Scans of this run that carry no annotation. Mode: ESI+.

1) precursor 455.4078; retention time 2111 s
174.1810:10 313.3537:11 323.2968:27 326.2795:17 341.3108:10 395.2545:6 397.8118:7 399.0984:12 437.4200:100 438.3853:15

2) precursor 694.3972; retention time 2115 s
308.9605:24 489.3856:28 551.5719:100 579.7559:48 591.0752:35 609.2480:32 631.8505:35 637.3999:32 638.4334:68 677.5854:41

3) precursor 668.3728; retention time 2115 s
223.0515:13 280.1176:11 434.1569:17 435.1590:15 454.1254:13 455.1277:14 510.1878:21 511.1908:34 622.3135:12 623.3158:100

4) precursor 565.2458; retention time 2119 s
241.1013:4 271.1677:10 279.0542:5 335.1231:17 453.0951:9 509.1848:100

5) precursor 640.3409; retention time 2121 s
253.0954:43 284.2140:42 299.2191:47 341.2856:61 374.2620:66 376.3636:67 473.2041:44 540.5312:47 554.7799:50 584.3951:100

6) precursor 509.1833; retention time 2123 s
223.0255:14 279.0885:8 397.1118:5 453.1136:100 453.7444:4

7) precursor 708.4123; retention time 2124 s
184.0505:31 421.4924:47 442.2277:13 497.2413:25 546.4114:27 567.5178:61 622.8614:38 652.6792:35 690.4569:100 691.6536:46

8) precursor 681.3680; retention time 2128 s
256.2137:46 324.1800:17 341.1526:40 343.0917:17 440.2751:46 463.4792:19 500.3669:66 501.5652:100 503.4117:20 663.4739:97

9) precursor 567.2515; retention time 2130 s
243.1580:6 273.1465:12 279.1343:7 337.2798:6 377.2993:9 378.1491:18 379.1559:6 455.3073:9 510.2493:22 511.3103:100

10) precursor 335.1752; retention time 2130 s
193.0938:5 213.1691:9 215.2459:9 223.0058:22 243.1501:49 253.1492:9 271.2505:47 277.2442:18 279.2094:100 281.2086:13

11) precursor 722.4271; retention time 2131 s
164.1830:45 381.2308:100 484.2657:82 514.3799:35 517.0161:49 606.3984:41 612.3944:42 623.4643:70 665.6178:49 704.5795:50

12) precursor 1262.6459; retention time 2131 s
766.9209:4 951.4027:100 952.0265:44 1049.0750:7 1056.4773:14 1212.5361:22 1215.7670:8

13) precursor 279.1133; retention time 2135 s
63.0490:7 197.0500:16 205.0823:8 215.2525:9 223.1830:77 224.1338:11 227.0962:12 233.1863:9 243.2108:10 279.1135:100

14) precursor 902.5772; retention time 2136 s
281.0015:16 525.1879:22 572.1099:22 601.4454:20 642.6014:23 716.2231:17 815.4103:100 816.6376:24 846.7969:18 884.7385:24

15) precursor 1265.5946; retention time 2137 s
643.3619:57 644.4336:100 645.3513:62 1047.9154:3 1233.7427:3 1235.9189:4

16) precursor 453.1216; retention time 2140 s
223.0212:26 279.1235:8 397.0511:100 398.2193:4 453.1266:20

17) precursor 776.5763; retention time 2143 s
381.6593:3 392.2356:5 509.2478:6 652.5635:3 678.7240:4 696.5952:6 758.6671:100

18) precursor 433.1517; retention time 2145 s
215.0792:9 223.1030:9 244.9288:16 279.0663:25 321.0152:41 377.0863:100 433.1472:96

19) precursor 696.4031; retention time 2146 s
412.1811:48 467.5188:100 518.7709:45 524.7097:32 530.4688:53 553.4278:31 609.6149:39 622.7771:35 623.4536:48 678.7943:38

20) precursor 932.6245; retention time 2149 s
219.0819:41 659.3646:36 684.7268:46 787.4636:43 845.8906:100 874.7343:84 888.5775:68 898.5490:91 902.5671:56 914.5649:57

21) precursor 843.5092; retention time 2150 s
129.0550:4 184.0729:100 185.0769:11 311.2348:4 361.2741:6 385.2729:7 671.5046:6 689.5098:4 843.5104:19

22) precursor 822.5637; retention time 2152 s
184.0500:81 482.2960:19 554.3224:14 681.5573:23 699.6558:18 724.7115:13 748.6780:10 763.4875:37 779.5994:30 804.6331:100

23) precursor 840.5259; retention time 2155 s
184.1071:12 620.4504:18 622.4871:8 655.6580:11 699.5786:47 708.6042:8 717.5616:12 797.6014:35 804.7649:19 822.6083:100

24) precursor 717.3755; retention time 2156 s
329.3092:42 461.8604:56 480.0549:46 503.2453:41 533.2308:42 575.8633:100 619.5526:51 622.5027:42 660.8633:74 699.6250:89

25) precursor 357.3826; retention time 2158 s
115.0820:47 215.2725:21 221.2787:34 227.2262:59 234.1690:25 255.2678:23 269.0105:47 311.2822:18 312.3452:21 339.9250:100

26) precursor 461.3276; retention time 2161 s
206.0555:5 208.0821:10 322.3259:37 360.3162:8 378.2825:26 443.3839:68 444.3517:100

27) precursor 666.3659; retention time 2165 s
223.0515:4 271.2053:8 279.1140:10 335.1763:10 433.1528:6 453.1216:8 509.1849:39 565.2466:14 621.3096:100

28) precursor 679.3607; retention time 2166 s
410.2534:33 461.4788:19 520.4103:26 528.3647:21 547.6953:23 614.5129:50 620.9927:30 660.5931:20 661.4791:100 662.5316:86

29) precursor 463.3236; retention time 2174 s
208.0154:7 210.0132:6 322.2999:32 323.3395:13 362.2614:9 379.2926:7 380.2381:21 444.3265:26 445.3324:100 446.2936:87

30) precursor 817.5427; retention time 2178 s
219.1716:7 576.3234:58 632.4096:100 640.6255:4 658.6432:4 676.6040:6 688.3615:22 781.7306:4 799.6272:19

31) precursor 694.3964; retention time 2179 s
183.1189:24 223.2030:25 291.1801:42 339.3049:31 353.2040:26 531.0013:27 582.5193:51 624.3210:53 633.6922:100 667.2252:33

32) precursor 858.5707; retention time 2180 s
120.9656:17 184.0728:100 207.9975:99 222.1995:5 282.2811:5 509.2051:7 511.1011:4 538.3400:4 651.5302:13 673.5157:29

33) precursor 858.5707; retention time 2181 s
184.1544:7 207.9496:18 509.2585:13 651.6213:16 662.4391:9 673.6097:100 760.6625:28 771.4865:74 815.2968:8 840.6112:28

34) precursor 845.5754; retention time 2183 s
163.1116:20 184.0730:16 219.1737:100 662.4810:12 704.4933:9 721.4928:6

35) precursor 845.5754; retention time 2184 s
219.1508:17 576.2712:100 632.3328:77 704.6578:11 721.5327:7 786.6652:32 802.5818:11 809.6343:7 826.5868:8 827.5659:50

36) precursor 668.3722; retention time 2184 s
223.0514:18 279.1139:12 434.1570:21 435.1581:17 454.1252:13 455.1281:17 510.1877:21 511.1903:36 622.3122:15 623.3153:100

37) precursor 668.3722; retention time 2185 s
313.2438:3 369.0941:4 605.1849:4 622.4476:22 623.3026:100 624.1453:5 650.1974:3

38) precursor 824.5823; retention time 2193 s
184.0730:100 294.3156:16 386.1680:35 387.1708:33 388.1766:11 521.2431:8 605.3375:28 606.3429:39 641.5154:14 739.4161:75

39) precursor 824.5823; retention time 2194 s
386.2656:11 387.1607:17 604.3617:10 605.4141:39 606.3754:53 683.4871:28 739.4744:74 765.5806:25 788.5542:10 806.5371:100

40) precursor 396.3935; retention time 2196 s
101.0587:10 109.1014:11 118.8986:6 123.0979:6 159.0800:10 182.0955:7 216.9817:6 223.0514:100 241.0627:37 338.3307:8

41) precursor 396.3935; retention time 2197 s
151.1802:15 159.1182:13 171.9764:12 182.9457:13 184.1533:6 223.0924:100 241.0123:19 300.3531:9 322.3114:6 351.0485:6

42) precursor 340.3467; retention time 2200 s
304.2836:3 305.2626:50 322.3485:6 323.2861:100 340.3473:19

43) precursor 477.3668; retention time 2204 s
208.0374:10 210.1548:9 336.3932:23 337.4128:9 388.4093:9 394.2712:22 445.3108:43 459.4132:100 460.4579:88 461.4422:21

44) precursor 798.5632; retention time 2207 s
184.0481:12 435.4444:8 575.0988:9 599.3455:7 657.6084:19 739.6395:100 740.5355:5 755.6244:25 764.7208:5 780.6121:26

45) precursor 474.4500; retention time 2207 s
140.0259:9 184.1117:9 206.0726:35 208.0879:9 233.0833:16 336.3252:57 374.2596:17 392.2708:100 457.3336:30 458.3176:64

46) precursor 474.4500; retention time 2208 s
206.1484:7 208.0688:7 336.3817:37 374.3000:11 392.4191:26 411.3833:6 443.4145:12 456.4130:15 457.3575:89 458.3781:100

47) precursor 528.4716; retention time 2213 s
335.3864:18 447.3430:36 465.3848:62 468.2272:37 470.1577:18 482.5169:40 483.4355:78 493.4689:23 510.4768:77 511.4334:100

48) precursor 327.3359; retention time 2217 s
123.0348:12 175.0044:21 199.2475:8 206.8983:10 250.9858:100 253.1849:30 267.2339:16 271.7018:15 291.1752:18 309.3286:48

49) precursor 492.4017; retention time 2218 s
270.1960:38 447.4122:100 474.4145:4

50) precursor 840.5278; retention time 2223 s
95.0854:5 119.0849:3 131.0852:4 142.0257:4 184.0729:100 185.0771:4 207.9976:15 341.3039:29 465.3572:4 699.5167:4

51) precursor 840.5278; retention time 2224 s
184.0065:11 341.3323:11 606.5625:10 620.4276:34 681.7806:10 699.6135:27 753.5724:12 797.7664:13 804.5883:11 822.6261:100

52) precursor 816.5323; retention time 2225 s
184.0846:50 532.3602:30 565.1837:19 657.8961:22 675.8330:25 718.6682:61 729.4556:68 755.7040:27 773.5272:53 798.4413:100

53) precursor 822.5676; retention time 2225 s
184.0730:100 341.3040:7 384.2521:3 386.1683:7 604.3346:6 639.4894:8 663.4952:4 681.5052:13

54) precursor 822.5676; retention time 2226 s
556.2836:6 604.3621:32 681.7107:19 724.6440:12 762.5250:6 763.6270:14 764.6039:14 766.5460:10 779.6350:14 804.6331:100

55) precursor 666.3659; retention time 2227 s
215.1428:3 223.0513:4 271.2053:7 279.1142:10 335.1765:10 433.1530:6 453.1219:8 509.1850:40 565.2470:13 621.3099:100

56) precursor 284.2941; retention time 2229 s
213.1908:3 248.2173:53 249.1938:16 266.2429:100 267.2280:31

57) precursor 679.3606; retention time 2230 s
151.0900:38 381.2390:32 399.2896:64 400.3961:53 463.3085:64 595.5470:54 596.9390:47 660.7366:100 661.5478:76 672.2936:52

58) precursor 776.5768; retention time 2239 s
184.0481:11 520.3545:4 635.3591:5 635.9614:4 644.8116:5 662.5314:4 716.6901:6 733.4779:7 740.5176:5 758.6417:100

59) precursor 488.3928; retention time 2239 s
179.0616:16 206.0723:35 208.0875:19 348.3254:54 349.3285:46 404.2703:100 405.2740:97 469.3340:47 470.3307:60 471.3206:86

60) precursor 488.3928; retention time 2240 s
348.3361:34 349.4069:18 387.1086:5 404.3436:6 405.3651:10 406.3482:13 443.3280:5 470.3227:68 471.3455:100 472.3524:48

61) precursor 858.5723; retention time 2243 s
120.9661:20 184.0731:57 207.9977:100 509.2033:33 549.1938:6 651.5321:12 673.5146:30 675.4541:6 760.4304:10 771.4942:6

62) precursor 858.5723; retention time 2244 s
207.9707:11 509.1992:46 651.6858:24 673.6342:100 718.6548:7 760.6406:27 771.5681:33 798.5498:5 799.6171:22 840.6304:15

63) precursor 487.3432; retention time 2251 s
206.0789:3 208.0187:7 292.2285:3 348.4112:31 349.3965:3 386.3375:9 404.2892:22 469.4054:69 470.3684:100 471.3596:16

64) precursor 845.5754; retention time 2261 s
163.1112:40 184.0729:10 219.1736:100 346.1746:13 364.1850:12 452.2164:3 662.4804:6

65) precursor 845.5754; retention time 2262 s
219.2194:9 470.3291:11 526.2360:12 576.3718:5 632.3033:32 688.3999:100 744.5233:9 786.5851:11 802.6365:5 827.6250:9

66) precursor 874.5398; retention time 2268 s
235.1791:7 689.6709:88 733.6935:5 769.5323:7 787.5869:47 815.5560:9 830.3406:7 842.8165:6 856.5720:100 857.6030:15

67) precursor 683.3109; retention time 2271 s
371.2336:35 415.2675:41 493.4157:28 535.3716:30 562.6826:30 584.6852:54 637.9153:55 638.9102:32 664.8242:100 665.9205:43

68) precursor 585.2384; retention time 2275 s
211.1236:20 340.0069:14 568.1406:100

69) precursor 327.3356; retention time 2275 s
97.1011:4 98.9840:100 133.0852:7 135.9784:5 153.0693:9 159.1145:4 174.9919:16 183.0802:4 233.0357:23

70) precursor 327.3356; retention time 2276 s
133.0125:6 137.1130:5 149.0800:5 174.9061:5 250.9319:100 267.2000:5 281.2431:24 291.1274:4 309.2353:9 310.1984:4

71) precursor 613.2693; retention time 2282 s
175.1319:18 201.2567:31 227.1566:45 355.1647:35 356.1227:100 357.0801:53 429.3116:20 483.2966:36 595.6133:43 598.1194:53

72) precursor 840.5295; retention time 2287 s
341.3433:13 465.4334:6 606.4869:12 655.7401:14 681.5970:13 699.6300:48 753.5977:9 797.4741:7 804.5389:17 822.6371:100

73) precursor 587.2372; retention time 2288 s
211.1086:12 212.2326:7 340.0469:4 341.0402:3 342.0345:10 569.2081:44 570.2305:100

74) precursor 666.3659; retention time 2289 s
223.0513:4 271.2052:7 279.1140:8 335.1762:10 433.1530:6 453.1215:8 509.1844:38 565.2467:15 621.3094:100

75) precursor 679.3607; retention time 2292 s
297.1518:32 322.1836:35 339.1484:49 478.8691:32 543.7833:40 596.5600:35 618.6273:39 643.1472:93 644.7125:39 661.7402:100

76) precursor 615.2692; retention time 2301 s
342.3542:35 353.2238:93 358.0905:73 359.0021:97 441.3699:71 472.9608:60 477.8502:33 518.2698:33 544.6097:59 597.5473:100

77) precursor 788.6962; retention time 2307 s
183.9702:10 404.3694:5 433.4967:6 435.3625:100 603.5659:8 647.5405:58 664.5503:5 730.5807:6 745.5583:9 770.5677:18

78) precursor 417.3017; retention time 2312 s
170.0509:9 206.0204:24 212.1800:3 278.2694:4 334.2473:49 400.2996:100

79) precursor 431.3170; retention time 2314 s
170.0429:10 206.0155:22 228.2567:4 292.2983:4 318.8827:16 320.8699:31 348.2039:55 414.2670:100 415.0390:4

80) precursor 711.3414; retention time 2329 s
202.1077:3 216.1228:4 252.2678:11 264.2679:100 265.2712:17 282.2781:9 284.2981:3 532.5432:3

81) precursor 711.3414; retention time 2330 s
264.1833:72 265.3042:26 530.5774:100 531.6237:41 532.6154:23 533.6597:9 544.9863:11 548.6962:30 549.6876:11 612.6850:28

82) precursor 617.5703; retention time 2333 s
279.3207:31 331.9611:37 373.3565:31 395.2608:40 519.4506:68 531.2748:36 543.6058:74 558.4444:40 583.4236:30 599.4641:100

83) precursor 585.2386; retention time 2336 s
211.1425:18 340.0505:13 341.2610:3 521.4624:6 566.8391:6 568.1038:100

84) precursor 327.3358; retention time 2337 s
174.9900:7 221.1358:5 249.1915:7 251.0138:100 253.2321:6 269.1979:13 271.2209:5 281.3505:23 299.2419:4 309.2784:43

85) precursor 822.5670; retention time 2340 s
184.0671:10 554.2714:4 604.4965:6 637.6663:4 681.6069:21 699.6566:6 763.6416:10 779.6484:21 786.6156:4 804.5890:100

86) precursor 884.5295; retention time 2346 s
697.5374:14 698.6808:19 699.5736:100 786.5874:6 797.6735:6 799.7982:3 866.5969:5

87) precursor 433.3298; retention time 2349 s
141.1110:9 208.9743:7 210.8595:7 289.2582:8 318.9905:13 320.9017:100 322.0538:8 322.8606:81 415.2890:9 416.3414:15

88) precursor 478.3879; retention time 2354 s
97.0648:5 106.8462:5 124.9774:4 149.0227:16 267.3237:5 278.6911:4 384.4432:4 460.3385:8 460.4065:4 478.3920:100

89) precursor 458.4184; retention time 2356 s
174.0425:13 325.2255:100 326.2527:7 440.4575:4 458.4249:68

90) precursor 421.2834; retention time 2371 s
154.9251:1 308.0800:5 309.1274:14 321.1517:3 322.2057:2 350.1782:12 351.2430:1 403.2936:3 421.2812:100

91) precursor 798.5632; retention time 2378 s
129.0544:27 184.0728:100 294.3143:34 312.3215:4 342.7450:3 392.2901:14 437.0847:4 615.4951:19 784.8441:3 787.8055:3

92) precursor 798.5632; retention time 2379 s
184.0452:6 392.3015:12 407.3703:10 657.5898:22 739.5447:37 742.5616:12 755.7194:9 762.6191:5 780.5856:100 781.5338:6

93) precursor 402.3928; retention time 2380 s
154.0245:20 281.1169:21 283.2728:79 316.7681:30 330.1456:30 339.0763:26 342.7539:32 374.3570:20 384.4533:100 385.3443:46

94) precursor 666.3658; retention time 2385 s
215.1422:4 223.0511:4 271.2050:7 279.1139:9 335.1757:11 433.1523:6 453.1208:8 509.1839:43 565.2462:13 621.3088:100

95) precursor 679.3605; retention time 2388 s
253.1872:21 310.8496:23 341.3540:24 425.2410:24 477.9632:26 559.0517:32 582.5709:38 607.0959:28 660.8374:50 661.5123:100

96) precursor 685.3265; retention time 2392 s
341.0496:43 355.0204:20 356.1194:12 429.1097:31 430.0392:100 602.6773:11 622.4048:12 625.4518:17 652.4387:12 667.4971:13

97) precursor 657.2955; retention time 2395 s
274.0711:49 292.0832:71 543.4105:23 572.0943:57 612.5223:28 621.9929:71 630.5464:26 639.5925:44 640.4106:100 655.5710:24

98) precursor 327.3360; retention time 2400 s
98.9841:100 123.1159:4 128.9536:6 153.0692:13 164.9202:6 174.9921:19 216.1302:4 216.8603:4 229.1021:7 233.0355:19

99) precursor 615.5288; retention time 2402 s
358.1003:6 384.3227:4 443.3575:4 488.9519:4 510.6184:5 553.7169:6 557.3078:11 594.9638:6 597.6208:20 615.5250:100

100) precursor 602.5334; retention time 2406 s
319.2605:6 334.2039:5 346.3109:5 517.0453:6 539.4285:100 540.2265:10 557.5021:44 566.0771:5 584.3825:24 602.5406:96

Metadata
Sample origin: Mus musculus
MS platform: LTQ Orbitrap Velos
Preparation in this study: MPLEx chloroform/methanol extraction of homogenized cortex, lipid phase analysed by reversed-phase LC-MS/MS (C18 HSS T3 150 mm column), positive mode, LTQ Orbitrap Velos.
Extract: MPLEx chloroform/methanol, lipid phase
Treatment: wild-type West Nile virus
Time: 2 days
Method: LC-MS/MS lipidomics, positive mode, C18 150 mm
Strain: C57BL/6J
Material: brain cortex
Project: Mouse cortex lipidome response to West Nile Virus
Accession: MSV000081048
